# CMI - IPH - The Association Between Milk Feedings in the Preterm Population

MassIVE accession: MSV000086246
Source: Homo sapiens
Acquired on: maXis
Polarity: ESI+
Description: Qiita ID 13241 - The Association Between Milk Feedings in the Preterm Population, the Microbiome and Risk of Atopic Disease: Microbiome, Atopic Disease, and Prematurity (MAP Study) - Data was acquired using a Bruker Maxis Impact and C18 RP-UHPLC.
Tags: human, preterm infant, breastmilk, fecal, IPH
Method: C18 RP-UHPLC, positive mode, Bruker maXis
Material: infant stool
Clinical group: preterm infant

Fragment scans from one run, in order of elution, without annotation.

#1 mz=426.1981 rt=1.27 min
180.0762; 100
134.0707; 12
181.0795; 10
389.1704; 5

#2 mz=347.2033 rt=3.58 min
347.2036; 100
345.2155; 23
207.1494; 19
121.0653; 16
225.1571; 15
91.0557; 6
217.1216; 5
158.9986; 4
211.1394; 4

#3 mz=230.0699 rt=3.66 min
105.0337; 100
149.0598; 52
215.0224; 34
197.0116; 32
179.0014; 29
160.9909; 24
184.0041; 6
150.0629; 6
77.0391; 6
165.9932; 5
106.0370; 5
147.9839; 3
100.9905; 3
117.0021; 3
163.0275; 3
95.0493; 2
145.0171; 2
202.0147; 2
216.0256; 2

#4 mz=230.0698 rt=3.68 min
105.0337; 100
149.0596; 60
197.0119; 27
215.0224; 25
179.0010; 22
160.9911; 20
106.0361; 8
150.0630; 6
77.0396; 4
184.0056; 4
165.9927; 4
100.9911; 3
95.0494; 3
202.0161; 3
145.0189; 2
147.9829; 2
163.0285; 2

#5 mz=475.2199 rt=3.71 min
229.0969; 100
184.0755; 44
183.0917; 26
230.1002; 16
188.0708; 9
130.0649; 9
185.0788; 6
257.0911; 4
156.0804; 4
146.0594; 4
213.1225; 3
342.1813; 3
159.0904; 3
211.0849; 2
279.1494; 2

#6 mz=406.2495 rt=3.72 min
233.0784; 100
195.0862; 71
406.2471; 64
190.0952; 32
197.0119; 24
179.0003; 22
160.9914; 18
138.0652; 18
197.1276; 17
131.0010; 16
175.0262; 15

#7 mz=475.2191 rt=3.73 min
229.0970; 100
184.0756; 48
183.0915; 32
230.0999; 16
130.0649; 11
188.0699; 9
185.0794; 8
146.0605; 5
156.0800; 5
257.0936; 4
233.0780; 3
213.1249; 3
185.1063; 3
159.0919; 3
211.0864; 3
279.1457; 2
297.1543; 2
269.1638; 2
267.1541; 2

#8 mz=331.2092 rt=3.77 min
331.2081; 100
149.0592; 99
105.0337; 39
150.0628; 21
109.1004; 9
106.0360; 6
191.0586; 6
329.1944; 6
149.0103; 5

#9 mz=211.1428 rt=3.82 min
105.0338; 100
149.0591; 26
98.0599; 13
154.0728; 12
138.1257; 11
211.1427; 9
114.0908; 5
86.0941; 4
150.0610; 3
79.0544; 3
166.1216; 3
155.1509; 3

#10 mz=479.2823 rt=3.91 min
479.2827; 100
110.0707; 10
215.0229; 6
348.1879; 6
111.0761; 4
267.1183; 3
302.1881; 3
97.0644; 3
283.0454; 3
477.2532; 3
249.1580; 2
253.1404; 2

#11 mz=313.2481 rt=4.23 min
149.0595; 100
105.0337; 36
86.0977; 16
223.1815; 9
150.0624; 9
95.0867; 7
109.1008; 6
295.2398; 5
107.0847; 5
278.2142; 4
181.0827; 4
125.0584; 4
123.0824; 4
139.0060; 4
222.1480; 4
106.0378; 4
133.1006; 3
165.1303; 3
207.1862; 3
223.1520; 3
121.1016; 3
209.1178; 3

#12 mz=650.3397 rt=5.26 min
230.1130; 100
213.0870; 15
337.1036; 15
231.1148; 12
70.0665; 6
262.1433; 6
133.0607; 6
280.1521; 5
308.1457; 4
338.1048; 3
86.0969; 3
393.2379; 3

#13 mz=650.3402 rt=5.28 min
230.1133; 100
337.1045; 45
231.1160; 17
213.0876; 17
338.1082; 9
70.0656; 8
213.1219; 7
181.0811; 6
262.1454; 6
393.2370; 6
280.1564; 5
365.1336; 5
335.1869; 5
308.1564; 4
123.0411; 4
295.1485; 4
209.0796; 4
309.1328; 4
335.2155; 4
353.0958; 4
263.1503; 3
622.0227; 3

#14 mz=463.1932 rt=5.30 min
463.1939; 100
347.1124; 24
348.1128; 8
139.0058; 6
251.1350; 5
233.0806; 5
123.0408; 4
461.2488; 4
173.1336; 4
349.1178; 3
249.1075; 3
203.1125; 3
271.1146; 3
165.0917; 3

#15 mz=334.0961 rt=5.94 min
149.0594; 100
105.0336; 54
215.0225; 12
197.0116; 11
179.0013; 11
160.9908; 9
150.0627; 9
106.0370; 4
267.0542; 2

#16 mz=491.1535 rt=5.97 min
334.0956; 100
149.0596; 91
105.0336; 61
475.1062; 46
371.0798; 21
476.1093; 15
215.0222; 14
197.0120; 13
389.0905; 12
267.0538; 11
179.0012; 11
335.0984; 11
150.0628; 10
160.9908; 10
285.0645; 10
249.0426; 6
106.0370; 5
345.0647; 5
372.0834; 4
390.0940; 3
477.1106; 3
273.0769; 3

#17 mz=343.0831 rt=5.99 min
105.0336; 100
149.0592; 49
163.0751; 12
238.9997; 12
106.0366; 8
212.9851; 8
283.0271; 8
150.0632; 6
265.0078; 6
77.0399; 5
267.0102; 5
220.9879; 5
285.0268; 4
200.9856; 4
194.9746; 3
214.9866; 3
164.9947; 3
182.9745; 3
226.9842; 3
230.9978; 3
232.9951; 3
81.0347; 3

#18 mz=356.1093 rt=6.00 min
149.0598; 100
105.0338; 72
215.0228; 12
197.0121; 11
160.9911; 9
179.0007; 8
150.0640; 7
311.0780; 5
285.0647; 4
106.0363; 3
267.0532; 3
293.0692; 3

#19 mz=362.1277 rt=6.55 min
105.0338; 100
163.0754; 75
106.0367; 8
164.0787; 5
215.0221; 5
197.0126; 4
179.0009; 3
160.9908; 3

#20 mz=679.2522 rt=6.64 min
365.1354; 100
337.1043; 59
366.1384; 24
338.1081; 11
337.2050; 5
355.2126; 3
335.1842; 3
367.1417; 3
163.0750; 3
335.2191; 3
370.1973; 2
369.1948; 2

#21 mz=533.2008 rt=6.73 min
163.0751; 100
503.1373; 90
105.0335; 86
399.1114; 53
362.1268; 47
504.1411; 30
521.1475; 29
301.1081; 26
381.1010; 25
400.1151; 14
164.0782; 12
215.0222; 11
197.0116; 11
319.0490; 10
522.1512; 10
179.0017; 8
195.0873; 8
106.0367; 8
363.1297; 7
505.1427; 7
160.9911; 6
382.1038; 6

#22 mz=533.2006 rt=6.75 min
163.0752; 100
105.0337; 98
503.1376; 83
399.1118; 58
362.1266; 49
521.1486; 34
504.1408; 27
381.1009; 24
301.1086; 24
215.0224; 14
400.1146; 13
319.0493; 12
197.0119; 12
164.0784; 12
195.0871; 11
522.1512; 10
179.0017; 10
160.9912; 8
106.0369; 8
382.1047; 6
363.1293; 6
505.1418; 5

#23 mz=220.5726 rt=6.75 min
105.0336; 100
197.0122; 69
215.0222; 57
179.0017; 47
160.9909; 45
77.0392; 14
184.0031; 13
165.9960; 12
95.0487; 8
117.0005; 7
147.9841; 5
202.0143; 5
149.0236; 5
216.0295; 5
164.9934; 4
180.0030; 4
81.0339; 4
106.0362; 4

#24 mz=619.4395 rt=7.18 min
619.4393; 100
323.2557; 17
540.0063; 12
477.9887; 5
558.0161; 4
393.9720; 3
455.9866; 3
475.9932; 2
415.9713; 2
413.9765; 2
324.2568; 1
541.0099; 1
351.9615; 1
331.9540; 1
319.2243; 1
321.2372; 1
457.9840; 1
289.9438; 1
359.2651; 1
125.9916; 1
287.9462; 1

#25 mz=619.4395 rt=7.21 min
619.4391; 100
540.0060; 11
323.2556; 8
477.9882; 4
558.0167; 4
393.9711; 2
455.9867; 2
475.9923; 2
415.9710; 2
413.9773; 1
331.9528; 1
541.0078; 1
321.2407; 1
324.2600; 1
351.9594; 1
289.9438; 1
457.9852; 1
319.2235; 1

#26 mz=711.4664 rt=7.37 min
711.4655; 100
708.4936; 10
709.4985; 2
707.4858; 1
365.1378; 1
355.2822; 1
209.0795; 1
385.1776; 1
366.1399; 1
123.0422; 1

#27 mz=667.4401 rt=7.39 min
667.4392; 100
664.4684; 10
665.4734; 4
365.1354; 3
366.1389; 3
355.2173; 2
373.2250; 1
663.4626; 1
123.0411; 1
367.1409; 1
197.0760; 1
665.3937; 1
355.2849; 1
89.0606; 1

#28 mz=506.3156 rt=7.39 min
506.3133; 100
503.8055; 12
503.3067; 10
121.0643; 9
407.2037; 7
233.1896; 7
495.2542; 6
504.3214; 5
451.2296; 5
133.0853; 4
417.1831; 3
416.1841; 3
147.0806; 3
363.1797; 3
433.1910; 3
165.0918; 3
474.2825; 3
321.2405; 3
415.1885; 2
122.0693; 2
89.0585; 2
177.1121; 2

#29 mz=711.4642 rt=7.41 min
711.4633; 100
708.4957; 25
709.4969; 7
365.1335; 7
707.4863; 4
123.0432; 4
366.1426; 4
237.1093; 3
133.0865; 3
137.0580; 3
123.0785; 3
355.2168; 3
267.1203; 3
355.2818; 3
708.4153; 2
385.1834; 2
179.0693; 2
209.0768; 2
177.1178; 2
181.0825; 2
415.2000; 2
415.2732; 2

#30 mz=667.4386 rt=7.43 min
667.4374; 100
664.4691; 23
366.1387; 6
665.4711; 5
365.1355; 5
337.1042; 4
355.2806; 3
665.3821; 3
197.0794; 3
181.0825; 3
177.1118; 3
663.4695; 3
321.2405; 2
329.1537; 2
367.1701; 2
665.4335; 2
369.1490; 2
355.2155; 2
407.2058; 2
451.2272; 2
209.0801; 2
337.2106; 2

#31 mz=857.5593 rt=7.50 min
857.5593; 100
854.5876; 1
277.2164; 1
233.1891; 1
853.5991; 1
278.2206; 1
234.1918; 1
855.5886; 1
133.0857; 1

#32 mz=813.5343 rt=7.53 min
813.5338; 100
810.5656; 1
277.2166; 1
184.0717; 1
123.0411; 1
343.1942; 1
233.1894; 1
278.2183; 1
811.5304; 1
337.2037; 1

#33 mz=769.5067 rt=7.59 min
769.5079; 100
766.5361; 2
766.4047; 1
317.1797; 1
209.0773; 1
417.1023; 1
123.0414; 1
335.1886; 1
181.0845; 1
253.1047; 1
137.0579; 1
223.0926; 1
197.0785; 1
767.4096; 1
295.1505; 1
211.0950; 1
283.1122; 1
271.1177; 1
278.2203; 1
251.1273; 1
415.1915; 1
413.1790; 1

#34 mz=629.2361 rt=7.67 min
629.2357; 100
261.1095; 39
409.1266; 28
507.1989; 15
410.1275; 8
508.2025; 8
277.2149; 7
123.0414; 6
262.1148; 6
165.0895; 5
233.1931; 4
287.0881; 4
121.0638; 4
335.1929; 4
163.0748; 4
197.0761; 4
181.0827; 4
627.3889; 3
317.1755; 3
495.2521; 3
133.0853; 3
337.1078; 3

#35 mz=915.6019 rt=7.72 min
915.6023; 100
277.2173; 1
233.1899; 1
912.6572; 1
133.0849; 1
278.2198; 1
123.0428; 1

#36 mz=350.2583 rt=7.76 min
331.2155; 100
112.0285; 86
131.0018; 85
149.0126; 80
223.0488; 65
313.2066; 43
295.1963; 31
121.0346; 28
167.0221; 27
93.0205; 19
332.2184; 17
95.0864; 10
84.0151; 10
109.1005; 10
85.1004; 8
314.2043; 8
123.1154; 6
81.0704; 6
100.9919; 6
98.9757; 6
163.0734; 5
237.1113; 5

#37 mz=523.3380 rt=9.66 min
523.3387; 100
123.0422; 15
193.0841; 14
235.1293; 13
237.1074; 13
123.0800; 12
209.0772; 11
109.1023; 10
179.1040; 10
293.1375; 9
323.1469; 9
195.0968; 9
279.1234; 8
521.3774; 8
181.0845; 8
249.1127; 8
251.1236; 8
166.0966; 8
265.1405; 8
137.0570; 7
81.0707; 7
277.1408; 7

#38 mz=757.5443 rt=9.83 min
757.5442; 100
227.2006; 5
137.0576; 3
123.0418; 3
228.2028; 2
209.0772; 2
267.1188; 2
195.1005; 2
253.1047; 1
197.0780; 1
193.0846; 1
223.0932; 1
255.1181; 1
283.1191; 1
754.5854; 1
365.1428; 1
179.1038; 1
235.1302; 1
211.0936; 1
295.1507; 1
123.0808; 1
311.1477; 1

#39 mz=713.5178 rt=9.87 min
713.5177; 100
227.2014; 2
123.0409; 2
228.2033; 2
710.5963; 2
255.1206; 1
137.0564; 1
195.1017; 1
267.1195; 1
181.0835; 1
237.1074; 1
197.0800; 1
209.0796; 1
165.0535; 1
538.5174; 1
711.5784; 1
229.2084; 1
183.0669; 1
397.1811; 1
341.1528; 1
711.4324; 1
179.1049; 1

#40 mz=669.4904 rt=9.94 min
669.4904; 100
666.5692; 2
123.0418; 2
137.0576; 2
181.0827; 1
329.1584; 1
667.4022; 1
255.1192; 1
228.2036; 1
197.0791; 1
165.0515; 1
123.0796; 1
227.1992; 1
351.1758; 1
195.0980; 1
307.1503; 1
253.1045; 1
267.1180; 1
223.0951; 1
325.1599; 1
327.1407; 1
323.1474; 1

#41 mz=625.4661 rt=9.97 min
622.0287; 100
625.4650; 38
623.0322; 25
540.0064; 13
477.9888; 5
558.0167; 5
475.9922; 3
393.9706; 3
455.9883; 3
541.0098; 2
413.9771; 2
415.9710; 2
331.9532; 2

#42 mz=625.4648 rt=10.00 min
622.0290; 100
625.4656; 35
623.0317; 25
540.0059; 14
477.9904; 5
558.0163; 4
393.9720; 3
455.9883; 3
475.9939; 3
541.0090; 3
413.9758; 2
331.9532; 2

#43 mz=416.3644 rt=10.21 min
151.0748; 100
416.3645; 24
150.0671; 20
191.1060; 18
152.0797; 17
177.0911; 9
164.0831; 4
123.0800; 4
205.1214; 4
122.0730; 4
192.1109; 3
137.0597; 3
123.0408; 3
135.0812; 3
95.0864; 3
149.0959; 3
97.0650; 2
255.1192; 2

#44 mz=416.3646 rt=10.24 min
151.0752; 100
416.3638; 22
191.1062; 22
152.0800; 18
150.0678; 17
123.0799; 8
177.0908; 8
205.1217; 4
192.1100; 4
209.0779; 3
122.0718; 3
135.0804; 3
123.0425; 3
163.1102; 3
165.0896; 3
164.0820; 3
119.0858; 2
138.0650; 2
173.0953; 2

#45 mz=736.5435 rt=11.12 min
74.0973; 100
123.0409; 11
193.0837; 10
75.1012; 10
255.1194; 9
309.2784; 8
195.0980; 8
329.1580; 8
137.0557; 7
267.1230; 7
181.0822; 7
665.5120; 7
221.1126; 6
223.0951; 6
381.1870; 6
415.1953; 6
271.1161; 5
197.0791; 5
209.0770; 5
211.0930; 5
387.1974; 4
423.2043; 4

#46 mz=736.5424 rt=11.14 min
74.0969; 100
123.0405; 24
197.0788; 18
137.0568; 12
181.0828; 10
209.0786; 10
255.1182; 9
193.0816; 9
75.1001; 9
223.0909; 8
221.1118; 7
253.1385; 7
195.0961; 7
309.2803; 7
253.1037; 7
387.2006; 7
179.1043; 6
385.1844; 6
343.1650; 6
377.1979; 6
325.1552; 6
351.2126; 6

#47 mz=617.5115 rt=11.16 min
617.5122; 100
540.0055; 9
123.0404; 5
558.0171; 4
477.9877; 4
393.9707; 3
195.0983; 3
475.9958; 3
183.0619; 2
614.5506; 2
137.0574; 2
615.5024; 2
329.1537; 2
455.9877; 2
413.9807; 2
223.0936; 2
313.1621; 2
181.0835; 2
165.0523; 2
179.0675; 2
255.1182; 2
264.2666; 2

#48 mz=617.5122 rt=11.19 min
617.5117; 100
540.0067; 6
195.0988; 3
558.0160; 3
329.1563; 3
615.5043; 3
197.0793; 3
181.0838; 3
477.9874; 3
123.0408; 2
614.5641; 2
237.1107; 2
255.1219; 2
311.2955; 2
137.0592; 2
313.1632; 2
615.4562; 2
183.0638; 2
393.9709; 1
475.9970; 1
193.0831; 1
121.0636; 1

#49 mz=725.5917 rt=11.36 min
725.5905; 100
123.0403; 3
195.1008; 2
181.0836; 2
237.1108; 2
209.0789; 2
295.1514; 2
369.1868; 2
251.1250; 2
197.0779; 2
385.1847; 1
723.5865; 1
685.4392; 1
253.1075; 1
211.0945; 1
137.0575; 1
723.3713; 1
283.2665; 1
381.1912; 1
383.2033; 1
255.1194; 1
341.1528; 1

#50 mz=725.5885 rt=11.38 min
725.5909; 100
137.0575; 3
181.0827; 3
255.1198; 3
123.0407; 3
197.0769; 2
209.0787; 2
237.1101; 2
685.4297; 2
221.1149; 2
283.2629; 1
295.1524; 1
284.2687; 1
253.1422; 1
309.1701; 1
311.1374; 1
379.1715; 1
253.1054; 1
251.1250; 1
369.1888; 1
211.0947; 1
723.6116; 1

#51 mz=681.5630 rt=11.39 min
681.5640; 100
123.0418; 4
615.4982; 3
181.0826; 3
195.0977; 3
197.0765; 2
365.1351; 2
237.1111; 2
679.5585; 2
253.1037; 2
251.1284; 2
179.0694; 1
381.1903; 1
679.3503; 1
137.0596; 1
165.0509; 1
223.0922; 1
284.2695; 1
211.0931; 1
255.1200; 1
337.1632; 1
209.0742; 1

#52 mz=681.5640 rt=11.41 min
681.5648; 100
123.0411; 2
615.4940; 2
195.0998; 2
237.1080; 2
197.0797; 2
679.5576; 1
181.0815; 1
369.1928; 1
251.1246; 1
353.1926; 1
253.1031; 1
351.1756; 1
267.1245; 1
321.1696; 1
137.0560; 1
74.0986; 1
255.1195; 1
249.1079; 1
365.1305; 1
341.1557; 1
295.1487; 1

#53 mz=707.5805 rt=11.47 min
707.5813; 100
641.5118; 6
181.0832; 3
123.0414; 3
137.0574; 2
642.5175; 2
195.0978; 2
365.1400; 2
705.5652; 2
193.0839; 2
705.3718; 2
197.0784; 2
385.1791; 1
221.1202; 1
223.0945; 1
329.1602; 1
179.1054; 1
209.0765; 1
369.1919; 1
251.1244; 1
309.1650; 1
295.1495; 1

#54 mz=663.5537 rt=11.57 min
663.5539; 100
123.0415; 4
661.5355; 3
197.0778; 2
329.1536; 2
137.0566; 2
195.0986; 1
255.1190; 1
181.0840; 1
209.0792; 1
661.3461; 1
177.0895; 1
211.0927; 1
251.1247; 1
139.0765; 1
221.0775; 1
365.1415; 1
74.0971; 1
309.1661; 1
343.1751; 1
323.1442; 1
267.1227; 1

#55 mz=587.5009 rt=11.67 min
587.4999; 100
283.2623; 26
123.0420; 23
181.0839; 16
195.0964; 12
137.0588; 12
329.1544; 11
197.0787; 11
193.0843; 10
209.0791; 10
305.2452; 9
179.0675; 8
207.0990; 7
295.1516; 7
223.0936; 7
74.0970; 7
585.4871; 7
311.1442; 6
585.4450; 6
165.0533; 6
341.1559; 6
585.2872; 6

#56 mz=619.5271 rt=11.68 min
619.5272; 100
540.0053; 7
617.5117; 4
616.5345; 4
123.0424; 4
313.1626; 2
197.0770; 2
223.0962; 2
477.9915; 2
329.1552; 2
137.0606; 2
413.9721; 2
181.0832; 2
195.1009; 2
209.0757; 2
339.1819; 2
558.0184; 2
311.1457; 2
393.9694; 2
74.0963; 2
455.9855; 1
211.0940; 1

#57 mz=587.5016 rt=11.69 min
587.4984; 100
283.2628; 43
123.0415; 40
181.0845; 23
197.0782; 22
195.0981; 21
329.1557; 18
255.1184; 17
209.0780; 17
239.0893; 14
237.1092; 14
305.2464; 13
251.1263; 11
137.0577; 11
269.1349; 11
74.0966; 11
253.1420; 10
311.1478; 10
313.1653; 10
325.1643; 9
585.4760; 9
193.0827; 9

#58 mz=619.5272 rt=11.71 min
619.5269; 100
123.0424; 4
616.5334; 3
617.5172; 3
540.0035; 3
313.1641; 2
195.0989; 2
329.1561; 2
137.0568; 1
197.0774; 1
181.0829; 1
477.9895; 1
209.0796; 1
337.1656; 1
617.2759; 1
617.4510; 1
295.1517; 1
255.1210; 1
74.0965; 1
341.1611; 1
558.0211; 1
323.1487; 1

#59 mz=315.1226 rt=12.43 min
149.0594; 100
105.0333; 52
150.0629; 12
157.0173; 6
175.0264; 6
139.0051; 4
123.0812; 4
174.9005; 4
192.9068; 3
172.9895; 3
106.0368; 3
190.9993; 2
230.8881; 2
